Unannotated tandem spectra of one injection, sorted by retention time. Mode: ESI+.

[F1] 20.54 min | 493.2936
# intense (over 50%)
339.293; 413.314
# moderate (15 to 50%)
130.053; 263.046; 265.099; 277.114; 289.135; 315.108; 317.095; 328.137; 333.245; 334.132; 387.097; 387.258; 400.109; 410.123; 425.292; 475.128; 475.293; 477.291; 491.181; 491.346

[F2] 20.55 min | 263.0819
# intense (over 50%)
140.046; 263.079
# moderate (15 to 50%)
113.036; 128.058; 141.048; 167.065
# faint (up to 15%)
47.975; 54.031; 103.050; 105.023; 107.073; 110.063; 115.066; 153.819; 159.052; 168.050; 181.130; 195.075; 249.998

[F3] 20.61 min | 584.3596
# intense (over 50%)
387.276
# moderate (15 to 50%)
369.262; 388.273
# faint (up to 15%)
97.025; 109.031; 109.108; 127.034; 263.139; 285.242; 298.116; 311.268; 323.129; 351.253; 352.262; 370.266; 371.284; 376.090; 388.423; 389.278; 555.323; 567.382; 581.451

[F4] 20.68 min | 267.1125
# intense (over 50%)
130.060; 267.111
# faint (up to 15%)
83.045; 95.053; 103.049; 105.035; 108.049; 112.910; 115.051; 117.052; 118.049; 120.063; 128.045; 129.937; 131.070; 131.870; 134.074; 135.060; 142.065; 157.184; 182.143; 265.135

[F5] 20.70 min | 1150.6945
# intense (over 50%)
387.273; 584.363; 589.318
# moderate (15 to 50%)
369.264; 388.277; 585.366
# faint (up to 15%)
97.027; 127.036; 145.045; 351.246; 370.272; 387.061; 389.271; 390.273; 405.284; 406.284; 427.259; 549.346; 582.271; 586.371; 587.364; 590.322

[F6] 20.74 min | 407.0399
# intense (over 50%)
303.013; 389.040
# moderate (15 to 50%)
103.064; 142.111; 182.827; 255.186; 257.135; 272.704; 272.981; 276.050; 285.001; 298.053; 306.180; 325.277; 331.051; 346.028; 372.237; 390.030; 390.267; 391.191; 405.129; 405.284

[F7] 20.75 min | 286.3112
# intense (over 50%)
284.330
# moderate (15 to 50%)
286.312
# faint (up to 15%)
91.064; 97.062; 100.982; 103.049; 128.056; 140.058; 143.083; 147.080; 268.301

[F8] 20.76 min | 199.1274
# intense (over 50%)
102.045; 104.050; 115.054
# moderate (15 to 50%)
103.054; 105.064; 116.053; 117.069; 118.060; 128.050; 199.125
# faint (up to 15%)
91.053; 94.064; 95.047; 99.030; 126.051; 132.075; 140.055; 142.843; 156.059; 158.077; 174.863; 184.094

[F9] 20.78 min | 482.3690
# intense (over 50%)
264.194; 285.237; 349.259; 465.323
# moderate (15 to 50%)
99.075; 130.032; 269.083; 270.026; 278.069; 286.096; 308.143; 326.136; 339.224; 349.075; 363.224; 373.242; 431.266; 444.224; 447.321; 466.170; 479.224; 480.264

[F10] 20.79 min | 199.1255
# intense (over 50%)
102.040; 103.053; 115.052
# moderate (15 to 50%)
91.052; 104.051; 116.049; 117.060
# faint (up to 15%)
92.056; 93.044; 95.079; 98.057; 100.076; 101.034; 107.043; 109.072; 118.062; 120.062; 122.036; 128.085; 130.077; 169.079; 199.126

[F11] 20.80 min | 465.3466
# intense (over 50%)
91.048; 96.044; 105.068; 119.046; 261.021; 270.315; 272.002; 273.130; 274.129; 279.154; 283.183; 292.075; 303.979; 314.246; 316.180; 325.293; 342.032; 386.079; 404.114; 405.295; 438.208; 463.163

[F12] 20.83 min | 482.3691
# intense (over 50%)
465.334
# moderate (15 to 50%)
99.077; 115.073; 157.120; 285.233; 313.276; 480.203
# faint (up to 15%)
93.070; 98.066; 101.095; 141.108; 242.082; 265.043; 274.141; 293.067; 336.182; 355.254; 424.259; 451.258; 462.385; 466.309; 467.358

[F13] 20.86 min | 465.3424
# intense (over 50%)
105.074; 115.068; 126.094; 130.063; 261.180; 288.010; 304.241; 326.265; 333.101; 333.204; 343.139; 354.167; 404.159; 413.246; 415.287; 418.200; 447.253; 463.292
# moderate (15 to 50%)
107.067; 290.226; 396.998; 411.316

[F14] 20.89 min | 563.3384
# intense (over 50%)
311.135; 401.294
# moderate (15 to 50%)
98.047; 107.094; 109.095; 258.062; 274.075; 276.191; 294.002; 315.125; 327.143; 341.129; 364.059; 371.087; 383.306; 385.293; 403.302; 430.109; 435.056; 445.185; 527.314; 528.305

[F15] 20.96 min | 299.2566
# intense (over 50%)
95.080; 129.064; 270.145
# moderate (15 to 50%)
103.052; 104.055; 109.094; 116.042; 117.078; 130.068; 133.100; 135.080; 144.074; 254.274; 255.177; 263.158; 267.211; 269.983; 272.170
# faint (up to 15%)
265.205; 267.117; 286.072; 297.190

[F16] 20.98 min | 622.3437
# intense (over 50%)
101.058; 287.145; 299.258
# moderate (15 to 50%)
273.153; 283.153; 301.173; 323.218; 330.172; 339.292; 353.164; 357.140; 366.067; 369.277; 396.132; 454.174; 461.199; 477.087; 487.276; 572.248; 578.242; 619.432; 620.421

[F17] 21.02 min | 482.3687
# intense (over 50%)
115.073; 465.336
# moderate (15 to 50%)
97.053; 99.077; 101.092; 117.084; 157.130; 273.142; 285.244; 291.211; 309.234; 355.251; 383.300; 466.345; 467.336; 480.281
# faint (up to 15%)
158.144; 237.173; 261.127; 351.060; 447.104; 455.105

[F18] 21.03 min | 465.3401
# intense (over 50%)
256.123; 281.172; 315.158; 321.140; 322.186; 325.283; 326.264; 332.234; 346.072; 358.035; 366.416; 371.081; 383.210; 386.113; 397.053; 399.128; 433.499; 446.204; 463.296
# moderate (15 to 50%)
118.071; 226.095; 285.210

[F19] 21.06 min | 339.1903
# intense (over 50%)
339.190
# moderate (15 to 50%)
109.098; 185.065; 276.135; 291.069; 296.297; 302.233; 337.073
# faint (up to 15%)
95.075; 100.111; 103.045; 104.043; 113.047; 262.184; 270.142; 281.075; 283.199; 288.190; 292.187; 303.208; 305.209; 310.063

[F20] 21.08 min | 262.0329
# intense (over 50%)
262.034
# moderate (15 to 50%)
134.024
# faint (up to 15%)
103.049; 104.060; 107.049; 109.066; 113.995; 115.048; 116.045; 117.065; 121.853; 126.059; 131.024; 135.074; 152.066; 161.019; 165.074; 173.023; 247.006

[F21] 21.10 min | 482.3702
# intense (over 50%)
115.074; 157.122; 465.335; 480.350
# moderate (15 to 50%)
99.077; 105.062; 117.088; 119.079; 121.100; 273.201; 275.164; 285.233; 288.120; 290.055; 303.253; 309.224; 380.142; 385.160; 389.273; 466.346; 467.357; 480.220

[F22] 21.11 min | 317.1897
# intense (over 50%)
91.052; 259.110; 274.136; 300.096
# moderate (15 to 50%)
105.067; 107.087; 135.111; 250.176; 256.007; 257.110; 260.056; 262.030; 268.193; 271.196; 277.062; 281.198; 284.079; 298.184; 299.223; 300.247; 302.099; 315.138

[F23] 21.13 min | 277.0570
# intense (over 50%)
262.034
# moderate (15 to 50%)
263.040; 264.038
# faint (up to 15%)
100.001; 102.965; 104.040; 105.080; 106.066; 115.052; 116.060; 128.054; 130.051; 139.050; 146.080; 147.024; 171.081; 187.030; 201.024; 241.837; 260.147; 275.165; 277.057

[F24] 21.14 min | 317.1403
# intense (over 50%)
317.141
# faint (up to 15%)
90.903; 103.050; 115.049; 118.065; 120.082; 130.088; 134.066; 160.069; 257.099; 258.098; 259.101; 262.137; 274.141; 284.099; 285.099; 298.179; 299.217; 300.103; 301.114; 302.104; 315.132

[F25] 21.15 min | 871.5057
# intense (over 50%)
270.036; 299.268; 309.179; 332.180; 335.223; 339.241; 350.148; 363.052; 368.144; 369.977; 384.319; 402.330; 405.154; 423.060; 429.237; 436.132; 468.325; 515.266; 521.298; 540.813; 550.371; 782.398

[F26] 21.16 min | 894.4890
# intense (over 50%)
348.991; 383.213; 394.059; 414.077; 420.266; 428.267; 433.187; 437.215; 440.059; 441.055; 485.251; 502.142; 503.287; 520.324; 524.234; 541.355; 558.359; 594.229; 603.322; 615.165; 691.033; 826.655

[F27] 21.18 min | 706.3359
# intense (over 50%)
327.134; 345.151; 704.436
# moderate (15 to 50%)
130.029; 323.139; 381.158; 383.313; 393.240; 399.310; 413.178; 414.328; 431.186; 432.171; 479.292; 492.338; 497.311; 535.218; 547.284; 576.155; 661.309; 681.526; 687.466

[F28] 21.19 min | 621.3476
# intense (over 50%)
621.351
# moderate (15 to 50%)
120.077; 377.158; 378.126; 533.330; 577.348; 578.364; 603.352; 619.332
# faint (up to 15%)
107.042; 154.095; 278.205; 309.103; 365.242; 395.162; 435.215; 435.330; 473.120; 487.264; 572.259; 604.315; 605.380

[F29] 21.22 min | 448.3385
# intense (over 50%)
395.299; 413.314; 431.317
# moderate (15 to 50%)
105.077; 107.082; 112.110; 287.218; 296.157; 297.116; 300.240; 309.113; 313.184; 330.089; 333.095; 342.250; 345.031; 353.006; 369.298; 378.118; 384.303; 396.289; 429.302

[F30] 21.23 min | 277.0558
# intense (over 50%)
262.036
# moderate (15 to 50%)
102.963; 115.076; 263.041; 264.030
# faint (up to 15%)
103.058; 104.055; 108.052; 110.107; 119.112; 121.060; 121.103; 129.063; 130.074; 131.079; 141.060; 146.006; 147.042; 159.011; 186.033; 190.952; 261.042

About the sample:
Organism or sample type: Bacteria (unidentified marine isolate)
Mass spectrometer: micrOTOF-Q II
Sample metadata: extract: ethyl acetate; method: C18 reverse phase, ESI positive, micrOTOF-Q II; insecticidal activity class: C; material: bacterial culture extract; medium: A1 liquid medium
Title: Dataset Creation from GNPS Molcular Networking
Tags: Marine, Bacteria
Accession: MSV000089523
